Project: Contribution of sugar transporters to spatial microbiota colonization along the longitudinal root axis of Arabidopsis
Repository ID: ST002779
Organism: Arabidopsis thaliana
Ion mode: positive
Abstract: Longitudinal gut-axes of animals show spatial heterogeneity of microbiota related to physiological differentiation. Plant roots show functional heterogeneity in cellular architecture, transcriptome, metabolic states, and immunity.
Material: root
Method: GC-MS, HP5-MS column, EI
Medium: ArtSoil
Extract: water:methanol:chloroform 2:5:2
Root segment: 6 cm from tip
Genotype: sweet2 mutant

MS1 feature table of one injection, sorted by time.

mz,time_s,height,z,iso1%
205.1,900,7.8e3,1,25
244.1,900,6.8e3,-,-
319.1,901,3.6e3,1,31
374.1,904,5.7e3,1,33
319.1,905,1.8e3,-,-
332.1,906,7.9e3,1,37
218.1,906,3.4e3,-,-
191.0,906,3.5e3,-,-
129.0,907,3.0e3,-,-
204.0,907,4.0e3,-,-
283.0,907,2.2e3,-,-
326.9,907,1.5e3,-,-
221.1,908,6.8e3,1,27
415.0,908,2.2e3,1,42
460.9,908,1.3e3,1,48
503.1,908,4.8e3,-,-
355.0,908,4.6e3,1,38
429.1,908,4.5e3,1,40
341.0,908,4.0e3,-,-
504.1,908,3.0e3,-,-
430.1,908,2.2e3,-,-
505.1,908,1.9e3,1,29
266.9,908,1.6e3,1,29
341.9,908,1.6e3,-,-
431.1,908,1.4e3,1,30
218.0,910,2.3e3,-,-
361.1,910,2.8e3,-,-
217.1,910,9.4e3,-,-
219.1,910,1.6e3,-,-
331.1,914,1.4e3,-,-
85.0,916,1.8e3,-,-
71.0,916,2.2e3,-,-
292.1,919,1.7e3,-,-
333.1,919,2.1e3,1,36
221.0,919,2.1e3,-,-
319.1,920,2.3e3,1,29
157.0,920,1.7e3,-,-
243.0,920,1.6e3,-,-
305.1,920,1.9e3,-,-
103.0,920,4.6e3,-,-
129.0,920,4.3e3,-,-
189.0,920,3.8e3,-,-
361.1,920,2.5e3,1,38
143.0,920,1.8e3,-,-
231.0,920,1.8e3,-,-
169.0,920,1.5e3,-,-
190.0,920,1.4e3,-,-
113.0,921,1.9e3,-,-
291.1,923,1.7e3,-,-
293.2,926,6.2e3,1,32
117.0,931,1.2e4,-,-
116.0,931,5.1e3,-,-
101.0,931,2.5e3,-,-
161.0,932,2.6e3,-,-
118.0,932,2.2e3,-,-
87.0,932,1.6e3,-,-
361.1,932,1.9e3,1,40
286.2,932,3.2e3,1,27
231.0,932,1.7e3,-,-
143.0,933,3.6e3,-,-
360.1,933,1.5e3,-,-
189.0,933,7.9e3,-,-
331.1,933,3.2e3,1,33
220.0,933,2.1e3,-,-
291.1,933,2.0e3,-,-
278.1,933,1.9e3,-,-
230.0,933,1.5e3,-,-
103.0,933,1.2e4,1,12
307.1,933,5.8e3,1,32
129.0,933,5.7e3,-,-
277.1,933,5.4e3,-,-
157.0,933,4.4e3,-,-
433.2,933,4.1e3,-,-
435.2,933,3.3e3,1,41
190.0,933,2.3e3,-,-
345.1,933,1.9e3,-,-
102.0,933,1.6e3,-,-
204.1,933,5.9e3,-,-
191.0,933,5.4e3,-,-
229.1,933,3.3e3,-,-
245.0,933,2.2e3,-,-
434.1,933,2.2e3,-,-
359.1,933,4.3e3,-,-
192.0,933,1.4e3,-,-
297.0,934,1.4e3,1,32
221.1,935,9.5e3,1,25
295.1,935,4.7e3,1,27
281.0,935,4.4e3,1,33
369.1,935,1.9e3,-,-
246.0,936,2.1e3,-,-
109.1,938,1.2e4,-,-
311.2,938,3.2e3,-,-
88.0,938,2.6e3,-,-
90.0,938,2.1e3,-,-
163.0,938,1.9e3,-,-
196.1,938,1.9e3,-,-
102.0,938,1.8e3,-,-
142.0,938,1.7e3,-,-
89.0,938,1.2e4,-,-
85.0,938,1.1e4,-,-
70.1,938,9.6e3,-,-
112.1,938,9.1e3,-,-
227.1,938,8.9e3,1,27
215.1,938,8.6e3,-,-
213.1,938,6.9e3,1,21
93.0,938,6.8e3,-,-
283.2,938,6.3e3,1,28
241.1,938,6.2e3,1,27
96.0,938,6.1e3,-,-
135.1,938,6.0e3,-,-
199.1,938,5.9e3,-,-
195.1,938,5.9e3,-,-
101.0,938,5.9e3,-,-
157.0,938,5.7e3,-,-
121.1,938,5.7e3,1,14
115.0,938,5.5e3,-,-
125.1,938,5.3e3,-,-
154.1,938,5.3e3,-,-
107.0,938,5.2e3,-,-
174.1,938,5.2e3,-,-
82.1,938,4.9e3,-,-
68.1,938,4.7e3,-,-
255.1,938,4.3e3,-,-
230.1,938,4.2e3,-,-
91.0,938,4.2e3,-,-
126.0,938,4.2e3,-,-
87.0,938,3.9e3,-,-
182.1,938,3.5e3,-,-
113.0,938,3.2e3,-,-
153.1,938,2.7e3,-,-
140.1,938,2.6e3,-,-
137.0,938,1.9e3,-,-
181.1,938,1.9e3,-,-
167.1,938,1.8e3,-,-
124.1,938,1.7e3,-,-
175.0,938,1.6e3,-,-
94.0,938,1.5e3,-,-
177.0,938,1.5e3,-,-
200.0,938,1.5e3,-,-
231.1,938,1.4e3,-,-
158.0,938,1.4e3,-,-
99.0,938,1.1e4,-,-
299.2,938,9.2e3,1,27
173.1,938,8.0e3,-,-
188.1,938,7.5e3,-,-
327.2,938,4.7e3,-,-
86.0,938,4.6e3,-,-
123.1,938,4.1e3,-,-
216.1,938,3.4e3,-,-
189.0,938,3.2e3,-,-
139.1,938,3.1e3,-,-
110.1,938,2.8e3,-,-
155.0,938,2.6e3,-,-
80.0,938,2.4e3,-,-
168.1,938,2.2e3,-,-
141.0,938,2.0e3,-,-
169.0,938,1.8e3,-,-
219.1,938,1.6e3,-,-
297.2,938,1.5e3,1,25
210.1,938,1.3e3,-,-
282.1,942,2.6e3,-,-
306.0,942,1.4e3,-,-
292.1,942,4.3e3,1,28
319.1,942,3.3e3,-,-
307.1,942,1.4e3,-,-
333.1,942,4.1e3,1,36
305.1,942,3.5e3,-,-
205.1,942,3.1e3,-,-
201.1,943,2.2e3,-,-
234.0,944,6.2e3,1,19
264.0,944,3.5e3,-,-
220.0,944,1.4e3,-,-
249.0,944,1.3e3,1,21
204.0,944,5.3e3,-,-
206.0,944,2.4e3,-,-
144.0,947,1.7e3,-,-
218.0,947,1.6e3,-,-
171.0,948,1.3e3,-,-
102.0,952,1.4e3,-,-
289.1,952,1.3e3,-,-
221.0,953,5.3e3,1,19
128.0,953,1.5e3,-,-
156.0,953,2.4e3,-,-
339.0,953,1.6e3,1,35
354.1,953,1.3e3,-,-
333.1,955,2.0e3,-,-
132.0,956,1.6e3,-,-
374.1,956,2.4e3,1,37
188.0,956,1.8e3,-,-
101.0,956,3.0e3,-,-
173.0,956,2.2e3,-,-
189.1,956,9.9e3,1,19
359.1,956,3.3e3,1,36
116.0,956,2.2e3,-,-
100.0,956,7.5e3,-,-
72.0,956,2.1e3,-,-
244.1,956,1.8e3,-,-
172.0,957,1.6e3,-,-
160.0,959,1.4e3,-,-
130.0,960,1.7e3,-,-
227.0,960,1.6e3,-,-
159.0,960,9.8e3,-,-
243.1,960,6.7e3,1,29
129.0,960,4.1e3,-,-
186.0,960,1.7e3,-,-
383.1,961,1.4e3,1,34
155.0,961,1.7e3,-,-
170.9,961,2.7e3,-,-
187.0,961,8.5e3,-,-
218.1,963,1.1e4,1,26
308.1,963,4.6e3,1,29
146.0,963,2.0e3,-,-
319.1,966,1.3e3,-,-
217.1,966,8.0e3,-,-
361.1,966,4.0e3,1,36
169.0,966,1.3e3,-,-
89.0,967,1.7e3,-,-
191.1,967,6.2e3,1,24
327.1,970,1.6e3,1,29
87.0,974,1.6e3,-,-
143.0,974,3.2e3,-,-
100.9,974,1.5e3,-,-
103.0,974,1.0e4,1,11
320.1,974,9.9e3,1,32
367.2,974,9.0e3,1,39
293.1,974,3.8e3,1,34
189.0,974,3.2e3,-,-
456.2,974,2.5e3,1,43
177.0,974,2.4e3,-,-
72.1,974,2.0e3,-,-
203.0,974,1.8e3,-,-
157.0,974,1.7e3,-,-
231.0,974,1.6e3,-,-
432.2,975,9.9e3,-,-
433.2,975,9.0e3,1,46
205.1,975,7.1e3,-,-
291.1,975,6.1e3,-,-
393.2,975,5.0e3,-,-
507.3,975,3.6e3,-,-
206.1,975,3.0e3,-,-
441.2,975,2.9e3,1,42
292.1,975,2.5e3,-,-
243.1,975,2.4e3,-,-
230.1,975,2.3e3,-,-
161.0,975,2.0e3,-,-
508.2,975,2.0e3,-,-
190.0,975,1.7e3,-,-
215.0,975,1.5e3,-,-
395.1,975,1.4e3,1,27
343.1,975,2.7e3,1,37
394.1,975,2.3e3,-,-
419.1,975,1.6e3,1,45
222.0,975,4.2e3,-,-
223.0,975,2.8e3,-,-
341.0,976,4.7e3,1,35
295.1,976,2.6e3,-,-
503.1,976,2.3e3,-,-
431.1,976,1.4e3,-,-
429.1,976,4.1e3,-,-
415.0,976,2.9e3,1,41
326.9,976,2.2e3,1,34
430.1,976,1.9e3,-,-
324.9,976,1.5e3,-,-
401.0,976,2.4e3,-,-
504.1,976,1.4e3,-,-
358.1,976,3.0e3,1,36
232.0,976,3.3e3,-,-
131.0,977,1.2e4,-,-
145.0,981,1.7e3,-,-
117.0,981,5.4e3,-,-
327.2,981,3.9e3,1,37
132.0,982,3.0e3,-,-
129.0,982,2.5e3,-,-
229.0,986,1.8e3,-,-
205.1,986,8.2e3,1,25
217.0,986,5.7e3,1,25
97.0,986,2.5e3,-,-
89.0,986,1.9e3,-,-
204.0,986,1.8e3,-,-
262.1,986,1.6e3,-,-
84.0,986,1.5e3,-,-
327.3,986,9.8e3,1,27
103.0,986,4.8e3,-,-
157.0,986,2.3e3,-,-
83.0,986,1.6e3,-,-
290.1,989,2.6e3,-,-
83.0,995,2.0e3,-,-
111.0,995,1.9e3,-,-
157.1,995,6.5e3,1,14
155.0,995,2.7e3,-,-
229.1,995,2.1e3,-,-
125.0,995,1.6e3,-,-
126.0,996,4.4e3,-,-
97.0,996,3.2e3,-,-
139.1,996,2.9e3,-,-
205.0,998,2.2e3,-,-
319.1,999,3.0e3,-,-
257.2,999,3.2e3,1,18
129.0,999,2.4e3,-,-
239.1,999,1.6e3,1,28
221.0,1001,6.3e3,-,-
295.1,1001,3.5e3,1,32
369.1,1001,2.1e3,1,29
222.0,1001,1.7e3,-,-
155.1,1001,4.2e3,-,-
111.1,1001,3.3e3,-,-
83.0,1001,3.1e3,-,-
125.0,1001,2.0e3,-,-
143.0,1001,1.7e3,-,-
156.0,1001,1.5e3,-,-
247.1,1001,1.4e3,-,-
157.1,1002,1.1e4,1,12
126.1,1002,6.5e3,-,-
229.1,1002,3.3e3,1,24
108.0,1002,1.7e3,-,-
109.0,1002,1.3e3,-,-
139.1,1002,4.7e3,-,-
97.1,1002,4.6e3,-,-
201.1,1002,1.8e3,-,-
231.1,1002,1.7e3,-,-
113.0,1002,1.5e3,-,-
215.0,1002,1.4e3,-,-
218.0,1003,1.6e3,-,-
221.0,1007,1.8e3,-,-
247.1,1011,1.4e3,1,19
157.1,1011,8.3e3,1,15
229.1,1011,3.4e3,1,20
111.1,1011,3.3e3,-,-
81.1,1012,1.2e4,-,-
67.0,1012,1.2e4,-,-
95.1,1012,1.1e4,-,-
96.0,1012,8.3e3,-,-
262.2,1012,8.2e3,1,23
109.1,1012,7.2e3,-,-
82.0,1012,6.5e3,-,-
150.1,1012,5.8e3,-,-
83.1,1012,5.7e3,-,-
121.1,1012,4.9e3,-,-
68.0,1012,4.9e3,-,-
110.1,1012,4.6e3,-,-
94.0,1012,4.4e3,-,-
178.1,1012,4.2e3,-,-
155.1,1012,4.0e3,-,-
136.1,1012,3.7e3,-,-
123.1,1012,3.6e3,-,-
107.0,1012,3.4e3,-,-
139.1,1012,3.2e3,-,-
122.1,1012,3.0e3,-,-
124.0,1012,2.6e3,-,-
116.0,1012,2.1e3,-,-
187.1,1012,1.8e3,-,-
409.1,1012,1.8e3,-,-
60.9,1012,1.6e3,-,-
97.0,1012,6.5e3,-,-
135.1,1012,5.5e3,-,-
80.0,1012,5.2e3,-,-
93.0,1012,5.0e3,-,-
108.0,1012,4.0e3,-,-
220.2,1012,3.5e3,-,-
164.1,1012,2.7e3,-,-
137.0,1012,2.4e3,-,-
163.0,1012,2.2e3,-,-
201.1,1012,2.2e3,-,-
151.0,1012,2.1e3,-,-
138.0,1012,1.9e3,-,-
72.1,1012,1.8e3,-,-
143.0,1012,1.8e3,-,-
213.1,1012,1.5e3,1,25
125.0,1012,1.4e3,-,-
179.1,1012,1.4e3,-,-
352.2,1012,1.4e3,-,-
234.1,1012,1.4e3,-,-
165.0,1012,1.6e3,-,-
185.0,1013,2.4e3,-,-
129.0,1013,1.2e4,-,-
84.0,1013,3.6e3,-,-
166.1,1013,1.3e3,-,-
145.0,1014,6.8e3,-,-
98.0,1014,3.8e3,-,-
132.0,1014,3.7e3,-,-
222.2,1014,3.5e3,-,-
264.2,1014,3.1e3,-,-
199.1,1014,2.9e3,-,-
130.0,1014,2.7e3,-,-
180.1,1014,2.0e3,-,-
146.1,1014,1.8e3,-,-
152.0,1014,1.7e3,-,-
183.0,1014,1.3e3,-,-
314.3,1014,7.0e3,1,34
93.1,1015,7.8e3,-,-
91.0,1015,5.5e3,-,-
106.0,1015,1.7e3,-,-
120.0,1015,1.4e3,-,-
161.0,1015,1.3e3,-,-
108.1,1015,6.7e3,-,-
80.0,1015,6.3e3,-,-
107.0,1015,5.3e3,-,-
94.1,1015,4.7e3,-,-
121.1,1015,4.6e3,-,-
105.0,1015,3.5e3,-,-
